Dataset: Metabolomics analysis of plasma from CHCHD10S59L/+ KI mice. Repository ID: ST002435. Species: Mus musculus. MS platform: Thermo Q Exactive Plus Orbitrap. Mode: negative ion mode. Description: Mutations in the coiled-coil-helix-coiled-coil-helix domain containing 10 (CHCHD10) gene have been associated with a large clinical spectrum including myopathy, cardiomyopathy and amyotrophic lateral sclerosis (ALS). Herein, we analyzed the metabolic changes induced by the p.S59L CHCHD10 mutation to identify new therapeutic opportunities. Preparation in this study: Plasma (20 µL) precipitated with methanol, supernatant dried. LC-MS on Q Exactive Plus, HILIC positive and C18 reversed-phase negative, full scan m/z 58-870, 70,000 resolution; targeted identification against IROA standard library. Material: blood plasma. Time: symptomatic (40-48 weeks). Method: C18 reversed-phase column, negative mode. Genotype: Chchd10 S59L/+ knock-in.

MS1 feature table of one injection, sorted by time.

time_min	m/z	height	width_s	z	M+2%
1.92	232.998	2.5e5	5	-	-
1.92	202.965	2.2e5	4	-	-
1.92	297.945	2.0e5	4	-	-
1.92	59.012	2.0e5	4	-	-
1.93	231.899	2.7e5	5	-	-
1.93	248.966	1.8e5	4	-	-
1.93	225.909	1.7e5	5	-	-
1.93	185.962	1.9e5	4	-	-
1.94	99.925	5.3e5	3	-	-
1.94	224.023	2.8e5	7	-	-
1.95	558.065	7.4e5	12	-	-
1.95	118.926	3.5e5	2	-	-
1.98	163.941	2.5e5	288	-	-
1.98	118.926	3.9e5	3	-	-
1.98	205.936	2.2e5	306	-	-
1.99	235.072	1.6e5	5	1	-
2.01	664.057	3.4e5	5	1	-
2.01	99.925	5.5e5	19	-	-
2.01	119.034	3.3e5	35	-	-
2.03	118.926	3.8e5	1	-	-
2.05	130.050	3.4e5	6	-	-
2.05	237.934	3.3e5	4	-	-
2.05	253.919	2.4e5	5	-	-
2.06	229.902	6.4e5	5	-	-
2.06	73.028	5.0e5	5	-	-
2.06	171.027	1.9e5	4	-	-
2.07	227.905	1.0e6	5	-	-
2.07	118.926	3.8e5	2	-	-
2.08	113.925	2.4e5	22	-	-
2.09	426.023	1.9e5	34	-	-
2.15	119.034	3.0e5	6	-	-
2.15	61.987	2.5e5	15	-	-
2.15	219.077	3.4e5	5	1	-
2.17	236.930	2.0e5	324	-	-
2.19	239.903	4.3e5	416	-	-
2.21	118.926	3.5e5	5	-	-
2.21	445.958	2.2e5	8	1	-
2.23	251.864	1.5e5	4	-	-
2.24	445.007	1.5e5	8	-	-
2.25	98.963	2.1e5	17	-	-
2.26	118.926	3.1e5	2	-	-
2.28	118.926	3.1e5	2	-	-
2.31	247.963	2.6e5	8	-	-
2.32	227.905	2.0e5	8	-	-
2.35	99.925	5.0e5	6	-	-
2.35	387.115	2.0e5	1	-	-
2.38	61.987	2.3e5	3	-	-
2.40	118.926	3.4e5	4	-	-
2.41	99.925	5.1e5	3	-	-
2.41	119.034	3.4e5	65	-	-
2.42	61.987	2.5e5	1	-	-
2.43	61.987	2.3e5	1	-	-
2.43	164.947	1.5e5	20	-	-
2.44	99.924	5.1e5	2	-	-
2.44	118.926	3.2e5	2	-	-
2.44	358.811	2.0e5	53	-	-
2.48	99.925	4.6e5	3	-	-
2.49	61.987	2.5e5	4	-	-
2.51	118.926	3.2e5	5	-	-
2.52	61.987	2.5e5	3	-	-
2.52	130.086	6.1e5	10	-	-
2.52	99.924	4.8e5	2	-	-
2.52	202.108	2.9e5	10	1	-
2.52	98.963	2.5e5	15	-	-
2.52	292.141	7.6e5	13	-	-
2.53	312.096	2.0e5	5	1	-
2.54	227.067	2.6e5	5	-	-
2.56	99.925	4.7e5	3	-	-
2.56	194.012	3.7e5	26	-	-
2.56	260.024	1.7e5	6	-	-
2.57	180.912	1.8e5	44	-	-
2.61	204.892	2.0e5	43	-	-
2.61	247.839	1.9e5	27	-	-
2.62	183.876	2.1e5	51	-	-
2.64	146.960	1.5e5	66	-	-
2.64	97.958	3.0e5	44	-	-
2.65	99.925	5.1e5	12	-	-
2.65	164.947	1.9e5	15	-	-
2.65	226.918	1.6e5	41	-	-
2.66	196.885	2.1e5	38	-	-
2.68	98.963	2.8e5	28	-	-
2.68	61.987	2.7e5	17	-	-
2.68	118.926	3.1e5	2	-	-
2.70	213.887	3.9e5	61	-	-
2.70	118.926	3.0e5	1	-	-
2.70	96.949	1.9e5	2	-	-
2.71	323.029	1.6e5	9	-	-
2.72	118.926	3.0e5	2	-	-
2.74	115.039	1.9e5	15	-	-
2.75	118.926	2.9e5	2	-	-
2.78	118.926	2.9e5	2	-	-
2.80	101.023	5.3e5	24	-	-
2.81	118.926	3.3e5	1	-	-
2.81	99.924	4.4e5	1	-	-
2.84	118.926	2.9e5	2	-	-
2.86	129.018	2.0e5	14	-	-
2.87	145.050	6.8e5	6	1	-
2.87	99.925	4.8e5	11	-	-
2.87	118.926	3.0e5	3	-	-
2.87	180.033	2.0e5	7	-	-
